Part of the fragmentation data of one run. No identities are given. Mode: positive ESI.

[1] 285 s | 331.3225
mz:303.865, h:12; mz:302.867, h:109; mz:284.856, h:31; mz:270.270, h:191; mz:269.266, h:872; mz:268.263, h:135; mz:258.877, h:91; mz:240.866, h:16; mz:176.989, h:87; mz:174.992, h:52; mz:116.995, h:22; mz:100.989, h:26; mz:98.984, h:999

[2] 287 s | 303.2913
mz:288.843, h:19; mz:277.870, h:17; mz:262.874, h:52; mz:259.859, h:75; mz:258.877, h:14; mz:242.238, h:192; mz:241.235, h:999; mz:240.232, h:178; mz:233.879, h:20; mz:227.869, h:19; mz:182.863, h:15; mz:111.117, h:14

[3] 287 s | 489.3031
mz:489.304, h:999; mz:264.039, h:130; mz:184.073, h:57; mz:99.978, h:14; mz:86.097, h:26; mz:71.984, h:17

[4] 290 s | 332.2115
mz:332.212, h:972; mz:304.864, h:217; mz:303.868, h:71; mz:286.854, h:57; mz:271.273, h:86; mz:270.270, h:784; mz:269.267, h:252; mz:268.263, h:110; mz:261.857, h:46; mz:260.875, h:194; mz:259.878, h:60; mz:176.989, h:102; mz:136.062, h:50; mz:98.985, h:999

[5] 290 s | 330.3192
mz:330.319, h:24; mz:302.867, h:33; mz:270.270, h:24; mz:269.267, h:615; mz:268.263, h:999; mz:258.877, h:27; mz:176.989, h:25; mz:174.992, h:16; mz:98.985, h:288; mz:85.089, h:10

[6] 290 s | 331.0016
mz:302.867, h:72; mz:284.856, h:17; mz:270.270, h:110; mz:269.266, h:999; mz:268.263, h:148; mz:258.877, h:57; mz:176.989, h:48; mz:174.992, h:27; mz:100.989, h:15; mz:98.984, h:568

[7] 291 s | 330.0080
mz:269.267, h:203; mz:268.263, h:999; mz:174.992, h:13; mz:98.985, h:190

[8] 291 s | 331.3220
mz:303.867, h:14; mz:302.867, h:114; mz:284.856, h:37; mz:270.270, h:211; mz:269.267, h:999; mz:268.263, h:163; mz:258.877, h:95; mz:240.866, h:15; mz:176.989, h:90; mz:174.992, h:49; mz:116.995, h:27; mz:100.989, h:30; mz:98.985, h:996

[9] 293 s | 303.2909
mz:288.843, h:18; mz:277.870, h:19; mz:262.873, h:45; mz:259.895, h:11; mz:259.859, h:78; mz:258.876, h:12; mz:242.238, h:204; mz:241.235, h:999; mz:240.232, h:176; mz:233.879, h:19; mz:227.869, h:15; mz:182.862, h:12; mz:176.939, h:12; mz:111.117, h:19

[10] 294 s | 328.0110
mz:300.868, h:22; mz:268.263, h:662; mz:256.879, h:19; mz:176.989, h:19; mz:174.992, h:114; mz:116.995, h:21; mz:98.984, h:999

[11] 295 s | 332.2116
mz:332.212, h:999; mz:304.864, h:181; mz:303.866, h:82; mz:286.853, h:73; mz:271.272, h:108; mz:270.270, h:914; mz:269.266, h:287; mz:268.263, h:113; mz:260.874, h:178; mz:259.879, h:69; mz:176.989, h:66; mz:136.062, h:48; mz:100.989, h:39; mz:98.985, h:902

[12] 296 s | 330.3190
mz:330.318, h:28; mz:302.867, h:38; mz:270.270, h:36; mz:269.266, h:779; mz:268.263, h:999; mz:258.877, h:29; mz:176.989, h:31; mz:174.992, h:16; mz:98.985, h:351; mz:85.089, h:14

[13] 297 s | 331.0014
mz:302.867, h:55; mz:284.856, h:15; mz:270.270, h:114; mz:269.267, h:999; mz:268.263, h:145; mz:258.877, h:44; mz:176.989, h:47; mz:174.992, h:29; mz:100.989, h:12; mz:98.985, h:574

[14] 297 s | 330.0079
mz:269.267, h:206; mz:268.263, h:999; mz:174.992, h:13; mz:98.984, h:162

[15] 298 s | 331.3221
mz:303.868, h:13; mz:302.867, h:104; mz:284.856, h:36; mz:270.270, h:221; mz:269.267, h:999; mz:268.263, h:150; mz:258.877, h:105; mz:240.866, h:15; mz:176.989, h:79; mz:174.992, h:38; mz:116.995, h:17; mz:100.989, h:23; mz:98.985, h:910

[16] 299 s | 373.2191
mz:373.220, h:999; mz:357.068, h:37; mz:315.094, h:8; mz:305.019, h:10; mz:288.007, h:8; mz:287.007, h:124; mz:286.009, h:29; mz:285.010, h:35; mz:278.866, h:11; mz:270.976, h:31; mz:93.055, h:34; mz:92.057, h:13; mz:91.058, h:235; mz:73.047, h:63

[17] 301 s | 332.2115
mz:332.212, h:999; mz:322.838, h:40; mz:304.864, h:221; mz:303.868, h:72; mz:286.854, h:62; mz:271.273, h:105; mz:270.270, h:992; mz:269.267, h:290; mz:268.263, h:99; mz:260.875, h:194; mz:259.877, h:64; mz:176.989, h:84; mz:136.061, h:58; mz:98.984, h:927

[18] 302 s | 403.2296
mz:403.229, h:999; mz:345.188, h:19; mz:331.212, h:51; mz:325.869, h:18; mz:313.197, h:17; mz:300.946, h:25; mz:266.896, h:19; mz:252.881, h:22; mz:229.102, h:24; mz:127.032, h:17; mz:100.931, h:16; mz:86.097, h:15; mz:84.081, h:15

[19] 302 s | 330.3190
mz:330.320, h:24; mz:302.867, h:23; mz:270.270, h:26; mz:269.267, h:599; mz:268.263, h:999; mz:258.877, h:19; mz:176.989, h:19; mz:174.992, h:14; mz:98.985, h:263; mz:85.089, h:11

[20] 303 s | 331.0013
mz:302.866, h:44; mz:284.856, h:12; mz:270.270, h:105; mz:269.267, h:999; mz:268.263, h:149; mz:258.877, h:41; mz:176.989, h:41; mz:174.992, h:23; mz:100.989, h:12; mz:98.984, h:496

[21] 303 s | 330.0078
mz:269.266, h:208; mz:268.263, h:999; mz:174.992, h:13; mz:98.985, h:183

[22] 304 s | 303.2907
mz:303.290, h:10; mz:288.844, h:17; mz:277.870, h:15; mz:262.874, h:52; mz:259.859, h:74; mz:258.877, h:13; mz:242.238, h:190; mz:241.235, h:999; mz:240.232, h:167; mz:233.880, h:16; mz:227.869, h:20; mz:182.862, h:10; mz:176.938, h:10; mz:111.117, h:11

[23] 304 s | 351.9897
mz:351.989, h:29; mz:291.249, h:86; mz:290.245, h:323; mz:276.871, h:59; mz:274.979, h:273; mz:272.982, h:120; mz:219.175, h:54; mz:201.056, h:62; mz:196.974, h:52; mz:139.015, h:186; mz:127.033, h:179; mz:102.063, h:61; mz:101.060, h:999; mz:59.050, h:105

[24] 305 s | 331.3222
mz:302.867, h:109; mz:284.856, h:28; mz:270.269, h:245; mz:269.266, h:999; mz:268.263, h:154; mz:258.877, h:90; mz:240.866, h:14; mz:176.989, h:78; mz:174.992, h:39; mz:116.995, h:20; mz:100.989, h:23; mz:98.984, h:891

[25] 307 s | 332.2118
mz:332.212, h:994; mz:304.864, h:228; mz:303.868, h:81; mz:286.853, h:59; mz:271.273, h:106; mz:270.270, h:996; mz:269.267, h:299; mz:268.264, h:130; mz:261.857, h:49; mz:260.875, h:209; mz:259.878, h:54; mz:176.989, h:90; mz:136.062, h:56; mz:98.985, h:999

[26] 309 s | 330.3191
mz:330.319, h:29; mz:302.867, h:31; mz:270.269, h:35; mz:269.266, h:743; mz:268.263, h:999; mz:258.877, h:19; mz:176.989, h:24; mz:174.992, h:14; mz:98.984, h:297; mz:85.089, h:10

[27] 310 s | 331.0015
mz:302.867, h:47; mz:284.856, h:17; mz:270.270, h:109; mz:269.267, h:999; mz:268.263, h:153; mz:258.877, h:44; mz:176.989, h:36; mz:174.992, h:19; mz:100.989, h:12; mz:98.985, h:430

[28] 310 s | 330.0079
mz:269.267, h:211; mz:268.263, h:999; mz:174.992, h:12; mz:98.984, h:154

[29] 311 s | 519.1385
mz:438.031, h:25; mz:359.029, h:147; mz:344.976, h:260; mz:300.064, h:86; mz:299.061, h:999; mz:281.051, h:115; mz:243.217, h:23; mz:239.095, h:85; mz:225.044, h:27; mz:167.055, h:500; mz:149.045, h:115; mz:129.103, h:26; mz:91.058, h:293; mz:73.047, h:72

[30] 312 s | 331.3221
mz:302.867, h:93; mz:284.856, h:28; mz:270.270, h:221; mz:269.267, h:999; mz:268.263, h:141; mz:258.877, h:82; mz:240.866, h:14; mz:176.989, h:75; mz:174.992, h:40; mz:116.995, h:17; mz:100.989, h:18; mz:98.985, h:829

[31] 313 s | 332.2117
mz:332.212, h:876; mz:304.865, h:220; mz:303.867, h:72; mz:286.852, h:60; mz:271.273, h:88; mz:270.270, h:999; mz:269.266, h:272; mz:268.263, h:110; mz:260.875, h:155; mz:259.878, h:50; mz:176.989, h:71; mz:136.062, h:43; mz:100.989, h:36; mz:98.985, h:803

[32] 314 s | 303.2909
mz:303.291, h:11; mz:288.843, h:19; mz:277.870, h:13; mz:262.874, h:44; mz:259.859, h:71; mz:258.877, h:12; mz:242.238, h:202; mz:241.235, h:999; mz:240.232, h:179; mz:233.880, h:14; mz:227.869, h:14; mz:182.863, h:18; mz:111.117, h:13

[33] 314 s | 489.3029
mz:489.304, h:999; mz:362.781, h:16; mz:360.061, h:13; mz:350.361, h:11; mz:322.887, h:10; mz:264.039, h:111; mz:259.314, h:11; mz:226.180, h:9; mz:184.074, h:44; mz:86.097, h:15; mz:81.949, h:10; mz:66.997, h:82

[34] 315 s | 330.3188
mz:330.319, h:23; mz:302.867, h:24; mz:270.270, h:22; mz:269.267, h:582; mz:268.263, h:999; mz:258.877, h:20; mz:176.989, h:18; mz:174.992, h:12; mz:98.985, h:223; mz:85.089, h:12

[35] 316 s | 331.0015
mz:302.867, h:47; mz:284.856, h:13; mz:270.270, h:104; mz:269.267, h:999; mz:268.263, h:150; mz:258.877, h:36; mz:176.989, h:36; mz:174.992, h:22; mz:100.989, h:11; mz:98.985, h:444

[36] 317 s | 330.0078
mz:269.267, h:197; mz:268.263, h:999; mz:174.992, h:11; mz:98.985, h:151

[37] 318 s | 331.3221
mz:303.866, h:10; mz:302.867, h:98; mz:284.856, h:26; mz:270.270, h:215; mz:269.266, h:999; mz:268.263, h:159; mz:258.877, h:90; mz:240.866, h:13; mz:176.989, h:70; mz:174.992, h:35; mz:116.995, h:17; mz:100.989, h:20; mz:98.984, h:726

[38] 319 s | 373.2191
mz:373.220, h:999; mz:357.069, h:28; mz:313.199, h:9; mz:305.017, h:20; mz:287.007, h:126; mz:286.011, h:25; mz:285.010, h:13; mz:278.869, h:11; mz:270.974, h:8; mz:264.880, h:10; mz:93.055, h:32; mz:92.061, h:9; mz:91.058, h:229; mz:73.047, h:52

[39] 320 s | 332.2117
mz:332.212, h:895; mz:304.864, h:221; mz:303.868, h:80; mz:286.853, h:73; mz:271.272, h:109; mz:270.270, h:999; mz:269.267, h:270; mz:268.263, h:123; mz:260.874, h:161; mz:259.879, h:61; mz:242.864, h:33; mz:176.989, h:77; mz:136.062, h:47; mz:98.985, h:711

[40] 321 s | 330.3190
mz:330.319, h:20; mz:302.867, h:24; mz:270.270, h:25; mz:269.266, h:599; mz:268.263, h:999; mz:258.877, h:20; mz:176.989, h:18; mz:174.992, h:12; mz:98.984, h:225; mz:85.089, h:10

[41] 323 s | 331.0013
mz:302.866, h:56; mz:284.856, h:13; mz:270.270, h:102; mz:269.267, h:999; mz:268.263, h:138; mz:258.877, h:36; mz:176.989, h:32; mz:174.992, h:20; mz:98.985, h:376

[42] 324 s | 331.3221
mz:303.866, h:10; mz:302.867, h:82; mz:284.856, h:26; mz:270.270, h:212; mz:269.267, h:999; mz:268.263, h:159; mz:258.877, h:74; mz:240.866, h:10; mz:176.989, h:69; mz:174.992, h:38; mz:116.995, h:14; mz:100.989, h:24; mz:98.984, h:755

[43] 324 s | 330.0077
mz:269.266, h:201; mz:268.263, h:999; mz:98.984, h:145

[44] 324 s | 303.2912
mz:303.291, h:13; mz:288.843, h:19; mz:277.869, h:16; mz:262.874, h:55; mz:259.859, h:71; mz:258.876, h:13; mz:242.238, h:187; mz:241.235, h:999; mz:240.232, h:168; mz:233.880, h:17; mz:227.869, h:17; mz:182.863, h:15; mz:176.938, h:11; mz:111.117, h:16

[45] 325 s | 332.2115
mz:332.212, h:825; mz:304.864, h:192; mz:303.868, h:63; mz:286.854, h:63; mz:271.273, h:113; mz:270.270, h:999; mz:269.267, h:267; mz:268.263, h:128; mz:260.874, h:171; mz:259.880, h:48; mz:176.989, h:78; mz:136.062, h:47; mz:98.985, h:734; mz:66.921, h:53

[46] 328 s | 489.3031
mz:489.304, h:999; mz:464.310, h:11; mz:418.997, h:23; mz:264.040, h:103; mz:244.206, h:11; mz:184.073, h:22; mz:119.086, h:22; mz:74.097, h:11; mz:66.976, h:81

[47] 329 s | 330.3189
mz:330.319, h:23; mz:302.867, h:30; mz:270.270, h:30; mz:269.267, h:714; mz:268.263, h:999; mz:258.877, h:24; mz:176.989, h:21; mz:174.992, h:14; mz:98.985, h:267

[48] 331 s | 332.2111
mz:332.212, h:868; mz:304.865, h:219; mz:303.867, h:70; mz:302.868, h:27; mz:286.853, h:70; mz:271.273, h:105; mz:270.270, h:999; mz:269.267, h:289; mz:268.263, h:114; mz:260.875, h:192; mz:259.878, h:56; mz:176.989, h:65; mz:136.061, h:51; mz:98.984, h:790

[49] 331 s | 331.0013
mz:302.867, h:51; mz:284.856, h:12; mz:270.270, h:107; mz:269.267, h:999; mz:268.263, h:163; mz:258.877, h:43; mz:176.989, h:30; mz:174.992, h:17; mz:100.989, h:11; mz:98.985, h:376

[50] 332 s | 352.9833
mz:352.983, h:325; mz:291.248, h:168; mz:276.977, h:207; mz:276.870, h:206; mz:274.979, h:324; mz:272.876, h:57; mz:266.896, h:64; mz:201.057, h:369; mz:139.015, h:213; mz:128.042, h:48; mz:127.032, h:999; mz:102.063, h:87; mz:101.060, h:516; mz:59.050, h:240

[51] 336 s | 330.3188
mz:330.319, h:24; mz:302.867, h:27; mz:270.270, h:32; mz:269.267, h:747; mz:268.263, h:999; mz:258.877, h:21; mz:176.989, h:20; mz:174.992, h:12; mz:98.985, h:243; mz:85.089, h:12

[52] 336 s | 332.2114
mz:332.212, h:817; mz:304.864, h:198; mz:303.867, h:73; mz:286.853, h:48; mz:271.272, h:93; mz:270.270, h:999; mz:269.267, h:277; mz:268.263, h:135; mz:260.875, h:141; mz:259.877, h:46; mz:242.864, h:37; mz:176.988, h:67; mz:136.062, h:34; mz:98.985, h:754

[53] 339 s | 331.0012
mz:302.867, h:49; mz:284.856, h:12; mz:270.270, h:102; mz:269.267, h:999; mz:268.263, h:150; mz:258.877, h:34; mz:176.989, h:37; mz:174.992, h:18; mz:98.984, h:391

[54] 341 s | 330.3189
mz:330.319, h:24; mz:302.867, h:23; mz:270.270, h:22; mz:269.267, h:580; mz:268.263, h:999; mz:258.877, h:20; mz:176.989, h:16; mz:98.985, h:184

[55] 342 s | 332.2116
mz:332.212, h:790; mz:304.865, h:186; mz:303.866, h:68; mz:286.853, h:57; mz:271.272, h:97; mz:270.270, h:999; mz:269.267, h:272; mz:268.263, h:103; mz:260.875, h:148; mz:259.878, h:36; mz:242.864, h:33; mz:176.989, h:56; mz:136.062, h:33; mz:98.985, h:716

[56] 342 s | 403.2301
mz:403.229, h:999; mz:351.290, h:17; mz:345.186, h:17; mz:331.209, h:59; mz:300.947, h:20; mz:287.144, h:26; mz:281.876, h:21; mz:277.022, h:15; mz:270.265, h:16; mz:266.895, h:23; mz:252.879, h:30; mz:190.008, h:15; mz:70.065, h:18; mz:66.900, h:138

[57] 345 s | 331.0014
mz:302.866, h:46; mz:284.856, h:12; mz:270.269, h:101; mz:269.266, h:999; mz:268.263, h:145; mz:258.877, h:42; mz:176.989, h:30; mz:174.992, h:17; mz:98.984, h:363; mz:67.037, h:11

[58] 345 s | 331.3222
mz:303.866, h:12; mz:302.867, h:100; mz:284.856, h:32; mz:270.270, h:229; mz:269.266, h:999; mz:268.263, h:158; mz:258.877, h:96; mz:240.866, h:13; mz:176.989, h:58; mz:174.992, h:32; mz:116.995, h:14; mz:100.989, h:16; mz:98.985, h:675

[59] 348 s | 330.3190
mz:330.319, h:24; mz:302.867, h:25; mz:270.269, h:28; mz:269.266, h:644; mz:268.263, h:999; mz:258.877, h:20; mz:176.989, h:16; mz:174.992, h:11; mz:98.984, h:195

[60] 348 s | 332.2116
mz:332.212, h:827; mz:304.865, h:177; mz:303.867, h:68; mz:286.855, h:50; mz:271.273, h:84; mz:270.270, h:999; mz:269.267, h:256; mz:268.263, h:126; mz:260.874, h:158; mz:259.878, h:47; mz:176.989, h:62; mz:136.062, h:28; mz:100.988, h:32; mz:98.985, h:643

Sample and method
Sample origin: Bathymodiolus gladius
MS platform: Q Exactive
Preparation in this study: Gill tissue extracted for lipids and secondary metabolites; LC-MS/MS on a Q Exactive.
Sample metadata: material: gill tissue
Data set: Bathymodiolus comp
Keywords: metabolomics
